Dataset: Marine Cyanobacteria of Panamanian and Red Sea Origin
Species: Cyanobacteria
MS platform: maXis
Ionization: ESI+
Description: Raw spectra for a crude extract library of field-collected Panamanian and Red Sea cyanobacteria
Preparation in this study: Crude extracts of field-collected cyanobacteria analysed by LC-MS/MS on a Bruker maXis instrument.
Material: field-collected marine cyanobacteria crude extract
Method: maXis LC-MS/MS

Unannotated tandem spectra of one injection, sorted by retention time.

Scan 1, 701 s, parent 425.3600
major (> 30 %): 425.3604
moderate (5–30 %): 409.4019
minor (≤ 5 %): 95.0876, 145.0988, 149.1331, 235.1784, 253.1943, 374.3424, 408.4249, 409.3520

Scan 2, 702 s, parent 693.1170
major (> 30 %): 693.1158
moderate (5–30 %): 691.6043
minor (≤ 5 %): 352.2770, 506.0792, 655.1144, 656.1195, 689.5169, 690.4496, 690.4847, 691.4652

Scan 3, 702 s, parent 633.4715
major (> 30 %): 633.4691
moderate (5–30 %): 561.2854, 575.3011, 577.4581
minor (≤ 5 %): 135.1133, 171.0638, 177.0563, 189.1638, 576.3167, 631.4290

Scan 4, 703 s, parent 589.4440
major (> 30 %): 589.4445
moderate (5–30 %): 186.0816, 199.1618, 297.2814, 468.4605, 586.4586, 586.5305, 587.4208, 587.4656, 587.5267

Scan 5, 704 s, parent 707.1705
major (> 30 %): 707.1680
moderate (5–30 %): 223.0635, 287.0089, 299.0637, 355.0684, 356.0699, 372.1034, 373.0980, 431.0862, 447.1187

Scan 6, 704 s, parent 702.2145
major (> 30 %): 223.0641, 299.0611, 355.0692, 371.1026, 372.1024, 445.1198
moderate (5–30 %): 285.0105, 359.0267, 429.0880, 446.1201

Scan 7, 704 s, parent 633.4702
major (> 30 %): 561.2846, 633.4697
moderate (5–30 %): 223.1458, 562.2923
minor (≤ 5 %): 269.1588, 460.2213, 533.2612, 577.4548, 607.2821, 631.4827

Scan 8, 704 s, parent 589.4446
major (> 30 %): 589.4423
moderate (5–30 %): 121.0995, 247.2425, 297.2804, 503.2455, 586.4159, 586.5348, 587.1615, 587.4907, 587.5267

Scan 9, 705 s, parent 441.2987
major (> 30 %): 423.3640, 441.2987
moderate (5–30 %): 191.1782, 225.0459, 324.9871, 341.0148, 342.9976, 359.0286, 424.3628, 429.0886

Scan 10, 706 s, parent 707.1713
major (> 30 %): 707.1717
moderate (5–30 %): 357.0681, 371.1020, 372.1035, 373.1000, 447.1185
minor (≤ 5 %): 223.0640, 285.0109, 355.0698, 446.1214

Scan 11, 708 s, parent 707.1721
major (> 30 %): 707.1715
minor (≤ 5 %): 223.0637, 281.0506, 285.0112, 355.0712, 357.0690, 371.1012, 372.1014, 373.0996, 447.1177

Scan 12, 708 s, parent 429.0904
major (> 30 %): 145.1001, 147.1195, 161.0971, 359.0340, 360.0288, 426.3695, 426.4088, 427.2888, 427.3537, 429.0963

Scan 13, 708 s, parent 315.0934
major (> 30 %): 223.0633, 225.0441
moderate (5–30 %): 191.0059, 207.0323, 224.0640, 226.0425, 227.0414, 265.0176, 281.0526, 299.0622

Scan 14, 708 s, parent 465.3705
major (> 30 %): 223.0633, 225.0448, 281.0519, 299.0622, 300.0616, 465.3717
moderate (5–30 %): 207.0334, 224.0659, 297.0826, 355.0728

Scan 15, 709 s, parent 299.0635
major (> 30 %): 281.0517, 283.0306, 299.0634
moderate (5–30 %): 207.0328, 225.0430, 265.0220, 267.0005, 267.9990, 282.0502, 284.0288

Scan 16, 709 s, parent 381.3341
major (> 30 %): 381.3313
moderate (5–30 %): 121.1408, 181.0991, 298.0483, 329.3571, 379.1759, 379.2027

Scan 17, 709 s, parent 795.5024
major (> 30 %): 795.5016
moderate (5–30 %): 491.2583, 492.2656, 493.2784, 494.2811, 543.2913
minor (≤ 5 %): 544.3016, 545.3044, 547.4075, 793.5688

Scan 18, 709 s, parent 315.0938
major (> 30 %): 207.0326, 223.0644, 225.0431, 299.0608
moderate (5–30 %): 208.0328, 224.0633, 226.0436, 227.0397, 265.0194, 281.0515

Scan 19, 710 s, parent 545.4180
major (> 30 %): 545.4165
minor (≤ 5 %): 284.2780, 293.1371, 319.1472, 334.1723, 375.2129, 419.2660, 527.5132, 543.3866, 543.4391

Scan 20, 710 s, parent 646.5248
major (> 30 %): 646.5226
moderate (5–30 %): 250.2511, 272.2471, 292.2643, 338.2619, 339.2502, 374.2902, 494.4955, 610.5093, 628.5192

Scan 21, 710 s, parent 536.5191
major (> 30 %): 534.5022, 536.5179
moderate (5–30 %): 519.4397, 520.4396, 521.4596, 533.4825
minor (≤ 5 %): 227.1298, 283.2284, 285.2459, 371.0923

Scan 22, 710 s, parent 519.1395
major (> 30 %): 191.1074, 221.0948, 250.1405, 278.1371, 281.0528, 296.1493, 299.0610, 503.1043, 517.3585, 517.4246

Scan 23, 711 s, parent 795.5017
major (> 30 %): 795.4976
moderate (5–30 %): 146.1151, 381.3312, 491.2655, 493.2764, 494.2788, 543.2970, 544.2985, 545.3109, 793.5366

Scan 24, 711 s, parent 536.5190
major (> 30 %): 536.5181
moderate (5–30 %): 285.2406, 519.4392, 534.5022
minor (≤ 5 %): 271.1563, 311.2585, 354.3170, 426.4023, 520.4427, 533.4886

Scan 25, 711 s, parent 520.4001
major (> 30 %): 250.1449, 520.4006
moderate (5–30 %): 149.0979, 191.1118, 251.1473, 271.1499, 278.1394, 281.0519, 297.1490, 408.2647

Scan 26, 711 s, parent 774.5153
major (> 30 %): 772.4928, 774.5092
moderate (5–30 %): 277.1051, 295.1153, 306.1701, 311.2549, 312.2563, 334.1677, 351.1831, 759.5353

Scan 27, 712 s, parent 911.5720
major (> 30 %): 911.5703
moderate (5–30 %): 279.2306, 413.3273, 415.1735, 527.3006, 657.3467, 658.3471, 749.4232, 797.6096
minor (≤ 5 %): 825.6387

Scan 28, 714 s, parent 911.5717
major (> 30 %): 911.5677
moderate (5–30 %): 385.2898, 415.1723, 471.2360, 527.3015, 637.3054, 657.3420, 658.3435, 693.3573, 749.4225

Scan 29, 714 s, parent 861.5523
major (> 30 %): 415.1751, 441.2963, 471.2355, 527.2993, 528.3023, 693.3618, 749.4227
moderate (5–30 %): 442.2990, 637.2961, 750.4298

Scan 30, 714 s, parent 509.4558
major (> 30 %): 509.4552
moderate (5–30 %): 145.0975, 337.3070, 354.3120, 506.4711, 507.3890, 507.4413, 507.4696
minor (≤ 5 %): 146.1126, 507.3015

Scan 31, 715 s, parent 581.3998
major (> 30 %): 581.3975
moderate (5–30 %): 147.1172, 157.1010, 171.1193, 185.1345, 203.1444, 217.1591, 261.1611, 489.3332, 563.3853

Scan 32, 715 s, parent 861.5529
major (> 30 %): 415.1743, 441.2974, 442.3022, 471.2348, 527.2988, 693.3644, 749.4219
moderate (5–30 %): 219.1730, 528.3051, 637.2964

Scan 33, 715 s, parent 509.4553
major (> 30 %): 506.4686, 507.4369, 507.4673
moderate (5–30 %): 137.1388, 161.1123, 311.3111, 356.3227, 488.2634, 492.4362, 506.3583

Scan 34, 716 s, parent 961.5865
major (> 30 %): 961.5825
moderate (5–30 %): 312.2641, 495.2813, 657.3390, 659.3351, 707.3463, 957.6961, 958.5974, 958.6392, 959.6146

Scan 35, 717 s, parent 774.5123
major (> 30 %): 774.5126
moderate (5–30 %): 259.0967, 277.1090, 278.1112, 288.1591, 311.2601, 334.1613, 473.3185, 715.4944, 772.4953

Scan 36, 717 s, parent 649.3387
major (> 30 %): 589.3134, 647.4907, 649.3376
moderate (5–30 %): 361.2042, 459.2186, 461.2284, 493.4002, 533.2512, 590.3223, 593.2783

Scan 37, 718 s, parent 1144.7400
major (> 30 %): 1144.7391
minor (≤ 5 %): 295.1575, 640.1267, 691.4370, 1124.7600

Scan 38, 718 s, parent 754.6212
major (> 30 %): 474.3794, 736.6024, 737.6108, 754.6201
moderate (5–30 %): 236.1491, 383.2114, 498.3786, 499.3894, 738.6142, 752.5983

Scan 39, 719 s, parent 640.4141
major (> 30 %): 637.4832, 638.4819
moderate (5–30 %): 109.1005, 183.1173, 287.2391, 333.2428, 336.2611, 361.2678, 619.4746, 640.4070

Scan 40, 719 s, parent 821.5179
major (> 30 %): 819.5782, 821.5192
moderate (5–30 %): 517.2769, 519.2955, 520.2970, 543.2985
minor (≤ 5 %): 380.3133, 518.2883, 545.3127, 546.3062

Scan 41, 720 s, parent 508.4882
major (> 30 %): 508.4877
moderate (5–30 %): 506.4735
minor (≤ 5 %): 146.0191, 202.1579, 227.1777, 311.3064, 326.2794, 370.3604, 407.3331, 457.1596

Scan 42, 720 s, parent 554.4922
major (> 30 %): 552.4785, 554.4918
moderate (5–30 %): 143.0828, 169.0952, 453.4444, 533.2891, 540.4934, 551.6337, 552.4201, 552.6405

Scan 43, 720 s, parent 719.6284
major (> 30 %): 378.3005, 719.6285
moderate (5–30 %): 116.0680, 263.2365, 380.3112, 437.3719, 716.5082, 716.6332, 717.5163, 717.6127

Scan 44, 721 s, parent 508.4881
major (> 30 %): 508.4875
moderate (5–30 %): 506.4675
minor (≤ 5 %): 130.1047, 160.1080, 325.2228, 354.3178, 355.3090, 360.3766, 505.4172, 506.4030

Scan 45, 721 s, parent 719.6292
major (> 30 %): 378.3009, 719.6299
moderate (5–30 %): 116.0687, 263.2427, 379.2998, 380.3123, 406.3277, 433.2195, 716.4953, 717.6287

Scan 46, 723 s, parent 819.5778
major (> 30 %): 819.5728
moderate (5–30 %): 147.1159, 538.2527, 539.2549, 561.4457, 568.2995, 737.6472, 816.5502, 817.5524
minor (≤ 5 %): 816.5034

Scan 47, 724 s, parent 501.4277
major (> 30 %): 501.4266
moderate (5–30 %): 97.1018, 360.1646, 482.4547, 498.5041, 499.3607, 499.4406, 499.5029
minor (≤ 5 %): 136.0857, 243.1407

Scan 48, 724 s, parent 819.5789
major (> 30 %): 819.5731
moderate (5–30 %): 262.2000, 347.2386, 380.3145, 592.3827, 816.5626, 817.5682
minor (≤ 5 %): 439.3904, 547.4669, 815.7159

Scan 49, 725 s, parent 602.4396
major (> 30 %): 207.0658, 225.0763, 433.2564, 602.4376
moderate (5–30 %): 133.0649, 161.0588, 179.0708, 490.3130, 545.3799, 600.4201

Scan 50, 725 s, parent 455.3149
major (> 30 %): 455.3118
moderate (5–30 %): 175.0168, 255.2173, 272.2475, 300.2518, 300.2874, 315.1663, 417.4005, 453.2427, 453.3288

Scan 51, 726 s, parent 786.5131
major (> 30 %): 786.5116
moderate (5–30 %): 300.1586, 319.1733, 346.1652, 347.1680, 726.4921, 727.4993, 783.4102, 783.6472, 784.6126

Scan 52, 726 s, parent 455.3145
major (> 30 %): 455.3144
minor (≤ 5 %): 97.1009, 175.0133, 178.0610, 358.3769, 398.1912, 422.4009, 440.4024, 453.3065, 453.4250

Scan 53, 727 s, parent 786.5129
major (> 30 %): 786.5138
moderate (5–30 %): 282.1465, 300.1588, 318.1692, 319.1521, 346.1651, 347.1689, 554.3425, 726.4929, 784.6009

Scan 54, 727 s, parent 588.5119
major (> 30 %): 311.2581, 586.5343, 588.5095
moderate (5–30 %): 308.2940, 337.2756, 570.5020, 573.4788, 585.4234, 585.5184, 586.4402

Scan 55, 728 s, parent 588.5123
major (> 30 %): 586.5325, 588.5096
moderate (5–30 %): 285.2484, 311.2596, 339.2908, 573.4850, 585.4291, 585.4905, 585.5195, 586.4376

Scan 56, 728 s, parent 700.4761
major (> 30 %): 700.4752
moderate (5–30 %): 246.1485, 302.1386, 320.1487, 355.0657, 529.3434, 640.4575, 697.6196, 698.5680, 698.6178

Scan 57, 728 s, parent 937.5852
major (> 30 %): 933.6467, 937.5853
moderate (5–30 %): 277.2142, 279.2392, 296.2590, 412.3405, 657.3513, 825.6360, 934.6530, 935.6593

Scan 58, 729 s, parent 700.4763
major (> 30 %): 700.4761
moderate (5–30 %): 228.1375, 256.1334, 274.1453, 292.1556, 302.1387, 320.1494, 528.3265, 640.4539, 697.5165

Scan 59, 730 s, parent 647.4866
major (> 30 %): 647.4858
moderate (5–30 %): 193.1636, 373.1023, 546.5290, 589.3342, 601.4172, 644.3256, 644.4686, 645.4570, 645.5582

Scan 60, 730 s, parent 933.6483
major (> 30 %): 933.6489
moderate (5–30 %): 277.2110, 410.3287, 412.3378, 519.3641, 521.3063, 657.3328, 657.3499, 929.5980, 930.5867

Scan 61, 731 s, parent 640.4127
major (> 30 %): 237.0796, 238.0787, 266.9998, 281.0534, 285.0078, 355.0703, 356.0698, 359.0322, 371.0997, 640.4073

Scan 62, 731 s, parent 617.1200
major (> 30 %): 617.1204
moderate (5–30 %): 274.1461, 299.0723, 300.0579, 301.0617, 320.1522, 614.4957, 615.4464, 615.4857, 615.4990

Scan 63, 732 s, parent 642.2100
major (> 30 %): 225.0455, 237.0790, 266.9978, 285.0102, 299.0650, 355.0691, 371.1018, 372.1007
moderate (5–30 %): 223.0642, 445.1194

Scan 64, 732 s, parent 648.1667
major (> 30 %): 648.1671
moderate (5–30 %): 155.0713, 237.0837, 239.0834, 355.0680, 357.0684, 358.0722, 373.1004, 645.4744, 646.5559

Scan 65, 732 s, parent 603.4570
major (> 30 %): 600.4767, 600.5524, 601.4791, 603.4578
moderate (5–30 %): 179.0701, 453.4254, 488.2876, 600.4361, 601.4485, 601.5506

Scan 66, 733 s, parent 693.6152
major (> 30 %): 352.2849, 693.6147
moderate (5–30 %): 116.0702, 350.2684, 351.2719, 353.2874, 380.3166, 381.3193, 409.3418, 691.5149

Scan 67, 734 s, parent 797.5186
major (> 30 %): 797.5172
moderate (5–30 %): 311.2578, 495.2961, 496.2951, 514.3737, 516.3925, 543.2906, 778.6194, 795.5524, 795.6107

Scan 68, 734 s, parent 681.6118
major (> 30 %): 681.6089
moderate (5–30 %): 115.0884, 320.1510, 338.2720, 376.2097, 380.3158, 394.2176, 519.3711, 679.5109, 679.5976

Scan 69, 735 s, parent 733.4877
major (> 30 %): 733.4837
moderate (5–30 %): 236.1461, 380.3123, 439.3901, 500.3926, 561.3395, 673.4574, 730.5366, 731.4998, 731.5327

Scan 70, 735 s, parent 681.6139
major (> 30 %): 681.6124
moderate (5–30 %): 246.1484, 282.2817, 338.2671, 366.2996, 380.3132, 506.3494, 519.3631, 679.5057, 679.5859

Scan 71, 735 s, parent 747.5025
major (> 30 %): 747.5017
moderate (5–30 %): 252.2268, 493.2766, 496.2895, 629.5510, 744.5270, 744.5848, 744.6104, 745.4923, 745.5790

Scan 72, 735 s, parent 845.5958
major (> 30 %): 845.5931
moderate (5–30 %): 227.1937, 545.3123, 565.2386, 566.2437, 841.6683, 843.1521, 843.5268
minor (≤ 5 %): 252.0216, 842.6473

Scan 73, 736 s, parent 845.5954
major (> 30 %): 845.5958
moderate (5–30 %): 227.1985, 565.2399, 842.6520
minor (≤ 5 %): 144.1027, 564.2299, 643.5724, 842.1566, 843.5471, 843.6627

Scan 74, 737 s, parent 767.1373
major (> 30 %): 764.6422, 767.1337
moderate (5–30 %): 283.0418, 332.1847, 406.3335, 482.3843, 500.3938, 501.4008, 763.6531, 765.4984

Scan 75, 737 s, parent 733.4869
major (> 30 %): 733.4852
moderate (5–30 %): 236.1488, 380.3153, 439.3888, 474.3791, 500.3938, 561.3456, 673.4662, 729.5922, 731.5719

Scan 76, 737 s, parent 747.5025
major (> 30 %): 747.4982
moderate (5–30 %): 131.0888, 189.1652, 309.2370, 493.2810, 495.2922, 514.3714, 743.5986, 744.5679, 745.6385

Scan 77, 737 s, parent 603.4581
major (> 30 %): 600.4750, 600.5472, 601.4788, 601.5557, 603.4556
moderate (5–30 %): 157.0970, 158.1048, 251.1762, 323.2027, 396.2920

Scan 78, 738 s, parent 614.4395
major (> 30 %): 502.3137, 614.4391
moderate (5–30 %): 390.1891, 503.3185
minor (≤ 5 %): 309.2401, 311.2611, 372.1848, 391.1912, 428.2424, 504.3165

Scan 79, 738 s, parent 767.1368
major (> 30 %): 500.3908, 764.6403, 767.1349
moderate (5–30 %): 236.1460, 252.1520, 406.3278, 482.3823, 498.3730, 501.3964, 763.6589

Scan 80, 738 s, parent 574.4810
major (> 30 %): 572.5175
moderate (5–30 %): 109.1054, 137.1333, 149.1316, 528.4772, 539.4803, 556.4772, 571.4942, 572.3748, 572.4749

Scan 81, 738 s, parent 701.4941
major (> 30 %): 701.5023
moderate (5–30 %): 223.0606, 256.1322, 320.1505, 375.1906, 459.3211, 528.3414, 640.4636, 657.5640, 682.5873

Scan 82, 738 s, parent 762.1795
major (> 30 %): 236.1459, 406.3309, 500.3939, 501.3958, 759.4980, 759.5761, 760.5976
moderate (5–30 %): 407.3287, 482.3820, 758.5836

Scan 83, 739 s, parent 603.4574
major (> 30 %): 600.4775, 600.5483, 601.4719, 601.5530, 603.4595
moderate (5–30 %): 109.0997, 227.1896, 325.1215, 585.4987, 600.4150

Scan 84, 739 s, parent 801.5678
major (> 30 %): 801.5692
moderate (5–30 %): 151.0973, 227.2012, 228.1980, 309.1017, 797.5093, 798.5167, 799.5408
minor (≤ 5 %): 689.4150, 781.6755

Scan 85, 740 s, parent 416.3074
major (> 30 %): 143.0852, 416.3085
moderate (5–30 %): 147.1149, 155.0847, 157.1020, 159.1174, 173.1342, 175.1464, 185.1334, 195.1147

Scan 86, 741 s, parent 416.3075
major (> 30 %): 131.0833, 147.1170, 173.1315, 416.3082
moderate (5–30 %): 119.0848, 121.1013, 133.0996, 145.1019, 157.1008, 203.1797

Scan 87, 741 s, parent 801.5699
major (> 30 %): 801.5700
moderate (5–30 %): 797.6190, 798.6280, 799.6132
minor (≤ 5 %): 313.2748, 640.4988, 783.5670, 797.5137, 799.4594, 799.5524

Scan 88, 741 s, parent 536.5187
major (> 30 %): 536.5175
moderate (5–30 %): 533.3878, 534.4197, 534.5012
minor (≤ 5 %): 219.2151, 252.2744, 254.2480, 262.3164, 324.2755, 533.8494

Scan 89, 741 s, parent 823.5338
major (> 30 %): 820.5792, 823.5344
moderate (5–30 %): 337.2744, 359.2487, 521.3065, 522.3096, 543.2888, 819.5753, 821.5470, 821.5938

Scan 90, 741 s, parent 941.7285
major (> 30 %): 279.2304, 413.3259, 825.6436, 826.6472
moderate (5–30 %): 123.1164, 243.2088, 261.2184, 280.2350, 395.3146, 414.3295

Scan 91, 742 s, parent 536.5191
major (> 30 %): 534.5039, 536.5167
moderate (5–30 %): 534.3953
minor (≤ 5 %): 119.0852, 239.1291, 363.7859, 392.3346, 473.3869, 533.3762, 533.4906

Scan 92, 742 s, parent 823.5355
major (> 30 %): 823.5313
moderate (5–30 %): 247.1140, 521.3114, 522.3051, 543.2911, 768.5389, 819.5697, 820.5726, 821.5668, 821.7126

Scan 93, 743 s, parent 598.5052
major (> 30 %): 177.0877, 193.1199, 295.1868, 337.2336, 455.3330, 598.5030
moderate (5–30 %): 298.2358, 316.2467, 497.3791, 527.3916

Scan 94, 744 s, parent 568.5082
major (> 30 %): 566.4918, 568.5081
moderate (5–30 %): 133.0639, 133.1015, 145.0999, 287.1391, 452.4243, 454.4328, 565.4655, 566.4119

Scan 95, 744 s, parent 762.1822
major (> 30 %): 236.1468, 406.3327, 418.9899, 500.3923, 505.0847, 758.5446, 759.5534, 760.6011
moderate (5–30 %): 299.0579, 762.1829

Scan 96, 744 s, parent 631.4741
major (> 30 %): 177.0872, 193.1200, 265.1775, 295.1882, 337.2333, 383.2747, 455.3344
moderate (5–30 %): 223.1296, 367.2435, 527.3888

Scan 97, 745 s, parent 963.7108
major (> 30 %): 961.6928, 963.7086
moderate (5–30 %): 317.2090, 319.2260, 551.3911, 729.5253, 731.5391, 845.6076, 847.6231, 960.6761

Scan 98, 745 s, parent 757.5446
major (> 30 %): 757.5443
moderate (5–30 %): 236.1467, 252.1475, 490.3725, 516.3917, 737.6146, 753.6091, 754.6187, 755.6199
minor (≤ 5 %): 498.3840

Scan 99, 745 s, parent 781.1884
major (> 30 %): 781.1877
moderate (5–30 %): 283.0500, 355.0701, 357.0680, 371.1016, 372.1018, 373.0982, 447.1183, 498.3769, 516.3903

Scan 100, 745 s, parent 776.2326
major (> 30 %): 223.0639, 281.0506, 285.0080, 299.0634, 355.0693, 359.0283, 371.1023, 372.1028, 445.1193
moderate (5–30 %): 373.0981
